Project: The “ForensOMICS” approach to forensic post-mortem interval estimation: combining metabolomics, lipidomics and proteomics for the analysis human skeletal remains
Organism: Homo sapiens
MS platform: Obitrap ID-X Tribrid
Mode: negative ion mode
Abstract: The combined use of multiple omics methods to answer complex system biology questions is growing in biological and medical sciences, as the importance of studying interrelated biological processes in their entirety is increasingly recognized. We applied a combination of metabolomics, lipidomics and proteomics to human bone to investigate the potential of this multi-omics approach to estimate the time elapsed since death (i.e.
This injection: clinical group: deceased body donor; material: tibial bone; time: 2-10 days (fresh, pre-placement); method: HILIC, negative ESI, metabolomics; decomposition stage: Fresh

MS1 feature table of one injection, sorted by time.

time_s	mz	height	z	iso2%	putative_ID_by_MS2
406	544.448	1.1e6	1	28
406	571.467	7.5e5	-	-
406	668.454	6.7e5	1	17
406	791.601	6.6e5	1	-
406	849.643	5.9e5	1	-
406	949.694	3.9e5	1	24
406	622.464	2.6e5	1	-
407	779.602	1.0e6	1	-
407	837.642	6.8e5	1	14
407	994.760	4.8e5	-	-
407	859.628	2.4e5	-	-
409	817.617	1.6e6	1	-
409	993.756	8.4e5	-	-
409	744.561	7.8e5	1	17	C41H78NO10-
409	749.579	6.0e6	1	12
409	817.567	6.4e5	1	11	C41H83N2NaO10P-
409	809.612	5.1e5	1	-
411	805.617	3.5e6	1	16
411	731.544	1.1e6	1	-
411	873.604	2.9e5	1	-
411	843.632	1.2e6	1	20
411	863.657	4.0e5	1	22
412	580.492	4.2e6	1	9	C35H66NO5-
412	572.462	3.4e5	1	-
412	693.529	3.2e5	1	25
412	648.480	2.6e5	1	-	C36H67NNaO7-
413	835.627	1.3e6	1	-
413	570.463	1.1e6	-	-
413	759.575	9.5e5	1	-
413	597.483	8.2e5	1	8
413	694.470	7.1e5	1	19
414	831.633	1.8e6	1	17
414	982.722	4.9e5	-	-
416	861.643	6.9e5	1	-
417	1025.249	1.0e6	1	84
418	761.579	2.9e6	1	17
418	829.567	3.7e5	1	25
420	781.615	4.2e5	1	12
420	795.624	3.4e5	1	-
421	851.562	3.5e5	1	-	PI 35:0, C44H85O13P [M-H]-
422	807.632	2.9e6	1	13
422	779.601	1.2e6	1	-
422	949.693	5.3e5	1	-
422	777.586	2.7e5	1	-
423	837.642	7.1e5	1	11
423	785.591	4.6e5	1	23
423	667.513	3.7e5	1	11
427	805.617	3.0e6	1	-
427	833.647	1.6e6	1	7
427	863.658	6.5e5	1	-
427	975.709	5.9e5	1	-
427	995.696	3.4e5	1	-
427	873.604	3.4e5	1	-
427	955.694	3.3e5	1	-
427	416.282	2.8e5	1	-
427	693.529	1.2e6	1	-
427	980.706	5.8e5	-	-
427	953.679	4.7e5	1	-
427	1006.722	4.4e5	-	-
427	925.651	3.2e5	1	66
428	699.539	2.6e5	1	18
428	367.242	1.0e6	1	38
428	394.261	6.2e5	1	-
428	887.619	3.8e5	1	-
428	909.662	3.5e5	1	-
428	971.690	2.8e5	1	-
428	899.623	2.6e5	1	-
428	485.271	2.6e5	1	-
429	819.633	3.9e6	1	17
429	831.632	2.0e6	1	-
429	935.679	1.1e6	1	-
429	979.703	7.8e5	-	-
429	707.544	5.3e5	1	-
430	999.728	1.0e6	1	34
430	951.667	4.4e5	1	-
430	973.699	3.8e5	1	-
430	984.737	3.7e5	-	-
430	1039.760	2.8e5	1	-
430	957.703	2.6e5	1	-
430	978.686	2.5e5	-	-
432	733.560	9.5e5	1	-
433	845.648	1.8e6	1	16
434	1065.778	2.6e5	1	-
434	961.694	1.8e6	1	-
434	919.684	3.9e5	1	-
434	781.616	2.8e5	1	-
434	893.668	2.7e5	1	-
435	558.464	8.9e5	1	30
436	568.492	3.6e6	1	7	C34H66NO5-
436	585.482	5.7e5	1	9
436	682.469	5.1e5	1	18
437	807.632	2.2e6	1	12
437	607.455	3.5e5	1	10
438	598.503	8.3e5	1	-
438	695.542	4.8e5	1	-
438	779.601	4.7e5	1	-
438	588.474	3.1e5	1	40
440	809.611	2.6e5	1	25
440	833.647	1.6e6	1	10
440	719.544	9.2e5	1	-
